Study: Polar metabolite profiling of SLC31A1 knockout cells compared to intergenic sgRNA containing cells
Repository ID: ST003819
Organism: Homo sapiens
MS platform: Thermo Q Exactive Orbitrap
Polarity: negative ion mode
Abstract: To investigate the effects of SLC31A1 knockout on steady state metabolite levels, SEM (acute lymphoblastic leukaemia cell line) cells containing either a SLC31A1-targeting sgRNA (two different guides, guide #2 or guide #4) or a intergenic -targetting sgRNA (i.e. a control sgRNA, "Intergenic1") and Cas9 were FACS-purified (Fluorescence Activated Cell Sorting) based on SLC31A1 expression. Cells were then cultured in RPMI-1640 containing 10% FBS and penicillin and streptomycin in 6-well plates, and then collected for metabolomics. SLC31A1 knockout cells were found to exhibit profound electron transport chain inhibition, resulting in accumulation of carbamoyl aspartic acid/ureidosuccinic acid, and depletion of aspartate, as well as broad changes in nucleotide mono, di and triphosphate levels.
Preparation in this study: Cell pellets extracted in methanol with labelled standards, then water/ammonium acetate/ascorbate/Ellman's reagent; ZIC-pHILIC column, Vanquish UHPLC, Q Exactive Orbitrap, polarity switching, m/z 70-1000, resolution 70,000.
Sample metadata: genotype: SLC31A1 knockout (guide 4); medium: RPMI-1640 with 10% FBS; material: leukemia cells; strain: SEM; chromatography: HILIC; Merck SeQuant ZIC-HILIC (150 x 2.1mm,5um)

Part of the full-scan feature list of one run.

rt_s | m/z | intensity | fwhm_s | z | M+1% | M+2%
188 | 322.050 | 3.5e5 | 16 | - | - | -
188 | 214.036 | 2.6e5 | 12 | - | - | -
188 | 415.007 | 2.4e5 | 20 | - | - | -
189 | 189.041 | 7.6e5 | 15 | - | - | -
189 | 139.040 | 6.2e5 | 12 | - | - | -
189 | 139.051 | 4.7e5 | 13 | - | - | -
189 | 82.030 | 4.5e5 | 12 | - | - | -
189 | 123.902 | 2.9e5 | 13 | - | - | -
189 | 126.020 | 2.9e5 | 15 | - | - | -
189 | 350.045 | 2.0e5 | 24 | - | - | -
189 | 267.051 | 1.7e5 | 29 | - | - | -
190 | 111.009 | 3.9e5 | 17 | - | - | -
190 | 127.040 | 3.4e5 | 15 | - | - | -
190 | 265.046 | 3.3e5 | 16 | - | - | -
190 | 210.077 | 2.7e5 | 12 | - | - | -
190 | 450.962 | 1.8e5 | 12 | - | - | -
191 | 178.984 | 1.4e6 | 31 | - | - | -
191 | 178.929 | 6.7e5 | 22 | - | - | -
191 | 178.051 | 3.7e5 | 25 | - | - | -
191 | 222.041 | 2.3e5 | 24 | - | - | -
191 | 222.894 | 2.1e5 | 23 | - | - | -
192 | 226.036 | 7.9e5 | 13 | - | - | -
192 | 192.030 | 2.9e5 | 20 | - | - | -
192 | 522.853 | 2.6e5 | 23 | - | - | -
192 | 165.988 | 2.1e5 | 8 | - | - | -
192 | 180.030 | 2.1e5 | 26 | - | - | -
192 | 285.025 | 1.9e5 | 20 | - | - | -
192 | 96.977 | 1.7e5 | 8 | - | - | -
193 | 259.046 | 1.1e6 | 17 | - | - | -
193 | 198.041 | 1.0e6 | 15 | 1 | 15 | -
193 | 222.993 | 4.1e5 | 13 | - | - | -
193 | 95.025 | 3.0e5 | 14 | - | - | -
193 | 359.062 | 2.7e5 | 24 | - | - | -
193 | 343.067 | 1.8e5 | 39 | - | - | -
195 | 123.020 | 4.6e5 | 9 | - | - | -
195 | 101.024 | 2.9e5 | 14 | - | - | -
195 | 114.968 | 2.6e5 | 7 | - | - | -
196 | 148.989 | 7.6e5 | 30 | - | - | -
196 | 124.040 | 5.7e5 | 14 | - | - | -
196 | 111.056 | 2.1e5 | 10 | - | - | -
196 | 131.035 | 1.8e5 | 34 | - | - | -
197 | 287.041 | 1.0e6 | 15 | - | - | -
197 | 491.883 | 4.6e5 | 59 | - | - | -
197 | 202.036 | 4.0e5 | 14 | - | - | -
197 | 165.041 | 2.2e5 | 35 | - | - | -
197 | 275.013 | 1.7e5 | 47 | - | - | -
198 | 110.991 | 1.5e6 | 8 | - | - | -
198 | 162.993 | 5.8e5 | 56 | - | - | -
198 | 133.017 | 4.8e5 | 38 | - | - | -
198 | 165.988 | 2.3e5 | 7 | - | - | -
198 | 163.982 | 2.1e5 | 64 | - | - | -
199 | 122.002 | 1.2e6 | 20 | - | - | -
199 | 379.007 | 9.2e5 | 29 | - | - | -
199 | 135.030 | 8.1e5 | 135 | - | - | -
199 | 179.056 | 7.0e5 | 52 | - | - | -
199 | 127.003 | 6.7e5 | 5 | - | - | -
199 | 166.999 | 5.2e5 | 14 | - | - | -
199 | 413.030 | 4.4e5 | 12 | - | - | -
199 | 222.971 | 4.3e5 | 26 | - | - | -
199 | 196.062 | 4.3e5 | 13 | - | - | -
199 | 149.042 | 4.0e5 | 48 | - | - | -
199 | 297.062 | 2.9e5 | 39 | - | - | -
199 | 178.924 | 2.2e5 | 12 | - | - | -
199 | 171.996 | 2.2e5 | 18 | - | - | -
199 | 317.052 | 1.9e5 | 24 | - | - | -
199 | 469.055 | 1.8e5 | 15 | - | - | -
199 | 223.071 | 1.7e5 | 32 | - | - | -
199 | 726.865 | 1.7e5 | 16 | - | - | -
200 | 171.030 | 7.0e5 | 12 | - | - | -
200 | 167.035 | 3.5e5 | 38 | - | - | -
200 | 140.035 | 2.0e5 | 10 | - | - | -
200 | 215.056 | 2.0e5 | 17 | - | - | -
200 | 75.009 | 1.9e5 | 31 | - | - | -
200 | 142.051 | 1.8e5 | 18 | - | - | -
201 | 490.881 | 1.9e6 | 68 | - | - | -
201 | 450.971 | 2.4e5 | 8 | - | - | -
201 | 71.014 | 2.0e5 | 9 | - | - | -
203 | 213.041 | 4.0e5 | 17 | - | - | -
203 | 137.024 | 3.6e5 | 23 | - | - | -
203 | 480.891 | 3.1e5 | 18 | - | - | -
203 | 204.981 | 2.2e5 | 15 | - | - | -
204 | 918.830 | 6.0e5 | 16 | 1 | 46 | -
204 | 179.006 | 2.8e5 | 46 | - | - | -
204 | 96.977 | 2.0e5 | 9 | - | - | -
204 | 704.885 | 1.9e5 | 15 | - | - | -
204 | 558.836 | 1.9e5 | 18 | - | - | -
205 | 461.907 | 1.9e6 | 39 | - | - | -
205 | 135.056 | 1.3e6 | 28 | - | - | -
205 | 168.030 | 1.0e6 | 16 | - | - | -
205 | 89.024 | 6.3e5 | 14 | - | - | -
205 | 178.927 | 5.2e5 | 7 | - | - | -
205 | 148.945 | 4.1e5 | 7 | - | - | -
205 | 273.061 | 4.0e5 | 29 | - | - | -
205 | 161.009 | 3.6e5 | 9 | - | - | -
205 | 319.969 | 1.9e5 | 14 | - | - | -
205 | 196.025 | 1.9e5 | 20 | - | - | -
205 | 285.062 | 1.8e5 | 28 | - | - | -
206 | 584.908 | 1.1e6 | 10 | 1 | 32 | 23
206 | 83.014 | 5.6e5 | 13 | - | - | -
206 | 348.981 | 4.4e5 | 13 | - | - | -
206 | 276.044 | 2.3e5 | 18 | - | - | -
206 | 940.813 | 1.9e5 | 8 | - | - | -
206 | 380.010 | 1.8e5 | 15 | - | - | -
207 | 127.004 | 2.5e6 | 11 | - | - | -
207 | 153.067 | 1.5e6 | 6 | - | - | -
207 | 121.041 | 1.3e6 | 6 | - | - | -
207 | 178.999 | 1.0e6 | 91 | - | - | -
207 | 183.030 | 8.3e5 | 17 | - | - | -
207 | 148.023 | 8.3e5 | 106 | - | - | -
207 | 920.828 | 2.7e5 | 13 | - | - | -
207 | 234.062 | 2.4e5 | 14 | - | - | -
207 | 125.995 | 2.0e5 | 22 | - | - | -
207 | 551.017 | 2.0e5 | 16 | - | - | -
207 | 166.993 | 1.9e5 | 15 | - | - | -
208 | 410.960 | 1.7e6 | 21 | 1 | 19 | -
208 | 151.051 | 5.4e5 | 33 | - | - | -
208 | 179.059 | 2.6e5 | 9 | - | - | -
208 | 99.009 | 2.3e5 | 21 | - | - | -
208 | 345.046 | 2.0e5 | 14 | - | - | -
208 | 99.045 | 1.7e5 | 22 | - | - | -
209 | 275.041 | 2.0e6 | 17 | - | - | -
209 | 228.051 | 8.3e5 | 16 | - | - | -
209 | 462.899 | 7.6e5 | 28 | - | - | -
209 | 414.920 | 5.1e5 | 37 | - | - | -
209 | 453.027 | 3.5e5 | 10 | - | - | -
209 | 194.007 | 2.7e5 | 16 | - | - | -
209 | 303.974 | 1.8e5 | 18 | - | - | -
211 | 392.986 | 8.2e5 | 23 | - | - | -
211 | 96.960 | 3.2e5 | 10 | - | - | -
211 | 672.910 | 1.7e5 | 11 | - | - | -
212 | 153.067 | 1.8e6 | 8 | - | - | -
212 | 121.041 | 1.7e6 | 14 | - | - | -
212 | 123.056 | 1.7e6 | 16 | - | - | -
212 | 147.030 | 9.5e5 | 17 | - | - | -
212 | 552.935 | 6.9e5 | 10 | - | - | -
212 | 243.051 | 5.5e5 | 16 | - | - | -
212 | 149.044 | 2.8e5 | 16 | - | - | -
212 | 139.994 | 2.7e5 | 86 | - | - | -
212 | 94.996 | 2.5e5 | 8 | - | - | -
212 | 222.014 | 1.9e5 | 17 | - | - | -
213 | 173.018 | 3.3e5 | 51 | - | - | -
214 | 365.975 | 9.9e5 | 23 | - | - | -
214 | 180.996 | 9.3e5 | 79 | - | - | -
214 | 231.051 | 5.6e5 | 16 | - | - | -
214 | 888.857 | 5.0e5 | 28 | - | - | -
214 | 133.041 | 3.8e5 | 19 | - | - | -
214 | 170.009 | 3.2e5 | 11 | - | - | -
214 | 165.031 | 2.9e5 | 17 | - | - | -
214 | 412.956 | 2.3e5 | 15 | - | - | -
214 | 168.067 | 2.0e5 | 9 | - | - | -
215 | 178.984 | 1.3e6 | 38 | - | - | -
215 | 151.005 | 8.3e5 | 98 | - | - | -
215 | 185.045 | 5.8e5 | 17 | - | - | -
215 | 95.991 | 3.1e5 | 22 | - | - | -
215 | 247.046 | 2.8e5 | 14 | - | - | -
215 | 224.057 | 2.2e5 | 11 | - | - | -
215 | 197.009 | 2.0e5 | 9 | - | - | -
215 | 96.977 | 1.8e5 | 8 | - | - | -
216 | 209.009 | 1.4e6 | 11 | - | - | -
216 | 122.002 | 1.1e6 | 33 | - | - | -
216 | 168.966 | 8.6e5 | 42 | - | - | -
216 | 148.988 | 7.5e5 | 53 | - | - | -
216 | 94.996 | 3.9e5 | 6 | - | - | -
216 | 153.959 | 2.9e5 | 26 | - | - | -
217 | 169.984 | 2.4e5 | 8 | - | - | -
219 | 886.859 | 1.5e6 | 24 | 1 | 39 | -
219 | 154.966 | 4.7e5 | 9 | - | - | -
219 | 187.025 | 3.7e5 | 10 | - | - | -
219 | 78.011 | 2.7e5 | 47 | - | - | -
219 | 81.046 | 2.4e5 | 13 | - | - | -
220 | 327.029 | 3.6e5 | 18 | - | - | -
220 | 151.001 | 3.3e5 | 49 | - | - | -
220 | 106.995 | 2.7e5 | 13 | - | - | -
220 | 94.989 | 2.4e5 | 10 | - | - | -
220 | 107.235 | 2.0e5 | 11 | - | - | -
221 | 426.697 | 9.3e5 | 16 | - | - | -
221 | 169.008 | 7.9e5 | 40 | - | - | -
222 | 427.175 | 7.0e5 | 13 | - | - | -
222 | 153.988 | 6.3e5 | 9 | - | - | -
222 | 137.007 | 4.3e5 | 22 | - | - | -
222 | 400.949 | 3.8e5 | 22 | - | - | -
222 | 107.014 | 2.6e5 | 7 | - | - | -
223 | 151.963 | 2.0e6 | 41 | - | - | -
223 | 876.869 | 1.3e6 | 19 | 1 | 38 | -
223 | 106.736 | 9.0e5 | 11 | - | - | -
223 | 151.998 | 5.5e5 | 30 | - | - | -
223 | 195.030 | 5.1e5 | 14 | - | - | -
223 | 109.041 | 5.0e5 | 11 | - | - | -
223 | 179.003 | 4.7e5 | 13 | - | - | -
223 | 81.976 | 3.6e5 | 26 | - | - | -
224 | 166.051 | 1.4e6 | 13 | - | - | -
224 | 260.923 | 6.7e5 | 32 | - | - | -
224 | 427.970 | 6.0e5 | 13 | - | - | -
224 | 151.993 | 5.8e5 | 84 | - | - | -
224 | 140.971 | 4.0e5 | 16 | - | - | -
224 | 87.045 | 2.2e5 | 21 | - | - | -
226 | 129.019 | 5.3e5 | 17 | - | - | -
226 | 97.041 | 4.3e5 | 9 | - | - | -
226 | 448.919 | 4.3e5 | 25 | - | - | -
226 | 262.962 | 3.6e5 | 7 | - | - | -
226 | 138.990 | 2.8e5 | 11 | - | - | -
226 | 275.013 | 2.3e5 | 9 | - | - | -
227 | 856.885 | 2.5e6 | 21 | 1 | 32 | 18
227 | 426.976 | 1.4e6 | 24 | - | - | -
227 | 136.040 | 5.9e5 | 15 | - | - | -
227 | 878.867 | 4.0e5 | 17 | - | - | -
227 | 183.971 | 4.0e5 | 13 | - | - | -
227 | 335.947 | 3.9e5 | 18 | - | - | -
227 | 263.954 | 3.6e5 | 18 | - | - | -
227 | 370.930 | 2.6e5 | 37 | - | - | -
227 | 342.949 | 2.4e5 | 10 | - | - | -
228 | 128.964 | 1.7e6 | 19 | - | - | -
228 | 184.062 | 1.4e6 | 13 | - | - | -
228 | 426.984 | 8.9e5 | 10 | - | - | -
228 | 187.948 | 7.3e5 | 18 | - | - | -
228 | 172.954 | 6.7e5 | 24 | - | - | -
228 | 105.022 | 5.1e5 | 22 | - | - | -
228 | 230.962 | 5.0e5 | 23 | - | - | -
228 | 299.041 | 4.3e5 | 22 | - | - | -
228 | 199.960 | 4.2e5 | 18 | - | - | -
228 | 426.881 | 4.1e5 | 7 | - | - | -
228 | 224.986 | 3.9e5 | 13 | - | - | -
228 | 364.991 | 3.4e5 | 11 | - | - | -
228 | 94.990 | 3.3e5 | 10 | - | - | -
228 | 194.006 | 3.3e5 | 14 | - | - | -
228 | 154.993 | 2.7e5 | 15 | - | - | -
229 | 200.956 | 2.1e6 | 45 | - | - | -
229 | 95.014 | 8.7e5 | 42 | - | - | -
229 | 75.008 | 2.5e5 | 11 | - | - | -
230 | 261.958 | 2.3e6 | 30 | - | - | -
230 | 179.992 | 8.4e5 | 10 | - | - | -
230 | 137.036 | 7.4e5 | 18 | - | - | -
230 | 187.960 | 7.1e5 | 18 | - | - | -
230 | 127.976 | 4.8e5 | 22 | - | - | -
231 | 185.960 | 1.5e6 | 33 | - | - | -
231 | 153.988 | 6.6e5 | 9 | - | - | -
231 | 89.998 | 2.8e5 | 8 | - | - | -
231 | 106.987 | 1.9e5 | 10 | - | - | -
232 | 141.955 | 1.4e6 | 29 | - | - | -
232 | 239.020 | 5.0e5 | 14 | - | - | -
232 | 95.980 | 4.8e5 | 28 | - | - | -
232 | 81.988 | 3.5e5 | 17 | - | - | -
234 | 426.705 | 1.2e6 | 30 | - | - | -
234 | 113.960 | 1.1e6 | 17 | - | - | -
234 | 184.953 | 6.4e5 | 17 | - | - | -
234 | 183.953 | 5.5e5 | 14 | - | - | -
235 | 175.025 | 1.1e6 | 21 | - | - | -
235 | 212.965 | 7.6e5 | 9 | - | - | -
235 | 137.997 | 6.4e5 | 11 | - | - | -
235 | 185.028 | 2.8e5 | 18 | - | - | -
236 | 144.959 | 1.3e6 | 29 | - | - | -
236 | 89.024 | 1.2e6 | 10 | - | - | -
236 | 152.984 | 1.2e6 | 22 | - | - | -
236 | 106.736 | 1.2e6 | 20 | - | - | -
236 | 165.997 | 1.1e6 | 9 | - | - | -
236 | 106.996 | 8.9e5 | 10 | - | - | -
236 | 179.057 | 4.5e5 | 15 | - | - | -
236 | 153.030 | 3.7e5 | 11 | - | - | -
237 | 426.961 | 2.3e6 | 23 | - | - | -
237 | 230.947 | 1.6e6 | 32 | - | - | -
237 | 844.898 | 8.2e5 | 6 | - | - | -
237 | 308.960 | 7.0e5 | 25 | - | - | -
237 | 152.035 | 5.8e5 | 7 | - | - | -
237 | 137.978 | 5.4e5 | 22 | - | - | -
237 | 71.014 | 3.9e5 | 14 | - | - | -
238 | 123.994 | 1.7e6 | 22 | - | - | -
238 | 96.999 | 8.8e5 | 93 | - | - | -
238 | 149.993 | 7.5e5 | 15 | - | - | -
238 | 136.990 | 6.0e5 | 9 | - | - | -
238 | 140.989 | 5.5e5 | 16 | - | - | -
238 | 167.958 | 4.3e5 | 20 | - | - | -
239 | 112.987 | 1.8e6 | 23 | - | - | -
239 | 106.996 | 1.7e6 | 6 | - | - | -
239 | 92.014 | 1.3e6 | 41 | - | - | -
239 | 113.960 | 1.2e6 | 13 | - | - | -
239 | 395.180 | 1.0e6 | 7 | - | - | -
239 | 291.949 | 8.4e5 | 19 | - | - | -
240 | 125.024 | 4.5e5 | 23 | - | - | -
242 | 619.960 | 1.2e6 | 20 | - | - | -
242 | 154.015 | 1.0e6 | 17 | - | - | -
242 | 199.948 | 8.7e5 | 21 | - | - | -
242 | 111.986 | 6.4e5 | 26 | - | - | -
242 | 185.009 | 6.0e5 | 15 | - | - | -
242 | 87.996 | 5.8e5 | 7 | - | - | -
243 | 91.438 | 6.7e5 | 17 | - | - | -
243 | 111.990 | 6.7e5 | 15 | - | - | -
244 | 153.988 | 1.4e6 | 16 | - | - | -
244 | 80.980 | 7.3e5 | 11 | - | - | -
244 | 293.952 | 7.0e5 | 21 | - | - | -
244 | 494.889 | 6.9e5 | 10 | - | - | -
244 | 620.954 | 5.3e5 | 10 | - | - | -
245 | 127.971 | 1.6e6 | 29 | - | - | -
245 | 139.963 | 1.0e6 | 33 | - | - | -
245 | 98.991 | 9.4e5 | 20 | - | - | -
245 | 341.956 | 7.9e5 | 16 | - | - | -
245 | 200.983 | 6.6e5 | 7 | - | - | -
245 | 97.983 | 5.8e5 | 21 | - | - | -
246 | 302.967 | 1.1e6 | 34 | - | - | -
246 | 416.947 | 7.8e5 | 11 | - | - | -
247 | 125.997 | 9.8e5 | 7 | - | - | -
247 | 813.926 | 9.0e5 | 13 | - | - | -
247 | 154.981 | 8.7e5 | 20 | - | - | -
247 | 345.001 | 8.2e5 | 10 | - | - | -
248 | 94.996 | 2.4e6 | 11 | - | - | -
248 | 825.914 | 1.4e6 | 25 | - | - | -
248 | 156.966 | 1.2e6 | 32 | - | - | -
248 | 155.989 | 7.7e5 | 9 | - | - | -
248 | 126.990 | 6.8e5 | 18 | - | - | -
250 | 84.975 | 8.9e5 | 15 | - | - | -
250 | 208.974 | 7.9e5 | 5 | - | - | -
253 | 258.007 | 1.5e6 | 7 | - | - | -
254 | 257.959 | 2.5e6 | 7 | - | - | -
254 | 394.747 | 2.4e6 | 6 | - | - | -
254 | 155.963 | 9.8e5 | 34 | - | - | -
255 | 191.971 | 9.7e5 | 9 | - | - | -
256 | 138.968 | 2.2e6 | 62 | - | - | -
256 | 243.990 | 1.9e6 | 21 | - | - | -
258 | 170.980 | 1.3e6 | 11 | - | - | -
259 | 233.030 | 1.2e6 | 10 | - | - | -
261 | 189.979 | 2.1e6 | 22 | - | - | -
261 | 244.007 | 1.6e6 | 15 | - | - | -
261 | 205.982 | 1.5e6 | 8 | - | - | -
261 | 167.988 | 1.0e6 | 8 | - | - | -
262 | 152.984 | 2.4e6 | 31 | - | - | -
262 | 174.014 | 1.3e6 | 6 | - | - | -
262 | 146.007 | 1.2e6 | 8 | - | - | -
262 | 165.992 | 8.4e5 | 8 | - | - | -
263 | 141.067 | 2.1e6 | 16 | - | - | -
263 | 140.051 | 1.2e6 | 6 | - | - | -
265 | 353.974 | 1.9e6 | 44 | - | - | -
265 | 215.987 | 1.3e6 | 16 | - | - | -
267 | 154.993 | 2.0e6 | 17 | - | - | -
267 | 242.004 | 1.7e6 | 8 | - | - | -
268 | 156.002 | 1.9e6 | 24 | - | - | -
268 | 261.989 | 1.8e6 | 29 | - | - | -
268 | 84.975 | 1.4e6 | 11 | - | - | -
269 | 258.098 | 1.8e6 | 17 | - | - | -
269 | 309.993 | 1.5e6 | 8 | - | - | -
269 | 275.013 | 1.4e6 | 9 | - | - | -
273 | 126.986 | 2.0e6 | 38 | - | - | -
273 | 257.951 | 1.7e6 | 8 | - | - | -
274 | 215.987 | 2.0e6 | 11 | - | - | -
274 | 220.974 | 1.6e6 | 6 | - | - | -
275 | 230.995 | 1.8e6 | 16 | - | - | -
275 | 306.843 | 1.7e6 | 10 | - | - | -
276 | 198.014 | 2.4e6 | 6 | - | - | -
276 | 217.982 | 1.6e6 | 30 | - | - | -
276 | 170.992 | 1.5e6 | 8 | - | - | -
277 | 247.977 | 2.1e6 | 31 | - | - | -
277 | 244.007 | 1.2e6 | 8 | - | - | -
278 | 151.994 | 2.1e6 | 34 | - | - | -
278 | 258.026 | 2.0e6 | 15 | - | - | -
279 | 258.015 | 2.3e6 | 11 | - | - | -
279 | 153.946 | 1.6e6 | 30 | - | - | -
281 | 257.935 | 1.7e6 | 5 | - | - | -
282 | 147.015 | 2.1e6 | 48 | - | - | -
283 | 208.974 | 2.4e6 | 9 | - | - | -
283 | 345.001 | 1.9e6 | 17 | - | - | -
283 | 394.744 | 1.9e6 | 14 | - | - | -
284 | 172.019 | 1.7e6 | 10 | - | - | -
285 | 156.996 | 1.8e6 | 13 | - | - | -
286 | 201.996 | 1.9e6 | 30 | - | - | -
287 | 350.964 | 2.3e6 | 10 | - | - | -
287 | 78.906 | 1.7e6 | 70 | - | - | -
287 | 246.969 | 1.4e6 | 9 | - | - | -
289 | 812.924 | 2.1e6 | 44 | - | - | -
289 | 236.968 | 2.0e6 | 40 | - | - | -
289 | 139.029 | 1.9e6 | 71 | - | - | -
289 | 199.991 | 1.2e6 | 17 | - | - | -
290 | 215.988 | 2.2e6 | 16 | - | - | -
290 | 286.971 | 2.0e6 | 11 | - | - | -
292 | 101.024 | 2.1e6 | 6 | - | - | -
292 | 192.979 | 1.6e6 | 7 | - | - | -
294 | 138.968 | 1.7e6 | 16 | - | - | -
297 | 176.013 | 1.5e6 | 7 | - | - | -
298 | 236.968 | 2.2e6 | 23 | - | - | -
299 | 178.987 | 1.9e6 | 29 | - | - | -
300 | 353.974 | 2.3e6 | 28 | - | - | -
300 | 153.946 | 1.9e6 | 47 | - | - | -
301 | 242.004 | 1.7e6 | 17 | - | - | -
302 | 174.014 | 1.8e6 | 10 | - | - | -
302 | 395.185 | 1.8e6 | 7 | - | - | -
304 | 261.989 | 2.2e6 | 8 | - | - | -
305 | 219.983 | 2.0e6 | 14 | - | - | -
305 | 200.984 | 1.7e6 | 10 | - | - | -
306 | 257.864 | 2.2e6 | 5 | - | - | -
306 | 76.748 | 1.9e6 | 70 | - | - | -
306 | 177.002 | 1.4e6 | 21 | - | - | -
307 | 218.974 | 2.0e6 | 9 | - | - | -
308 | 138.942 | 2.2e6 | 72 | - | - | -
309 | 263.972 | 2.3e6 | 10 | - | - | -
309 | 218.990 | 2.1e6 | 64 | - | - | -
310 | 205.982 | 2.3e6 | 20 | - | - | -
310 | 88.105 | 2.2e6 | 68 | - | - | -
312 | 151.994 | 1.6e6 | 18 | - | - | -
313 | 167.988 | 2.0e6 | 10 | - | - | -
315 | 257.935 | 1.9e6 | 6 | - | - | -
315 | 88.218 | 1.7e6 | 8 | - | - | -
316 | 165.979 | 1.8e6 | 14 | - | - | -
318 | 215.987 | 2.5e6 | 17 | - | - | -
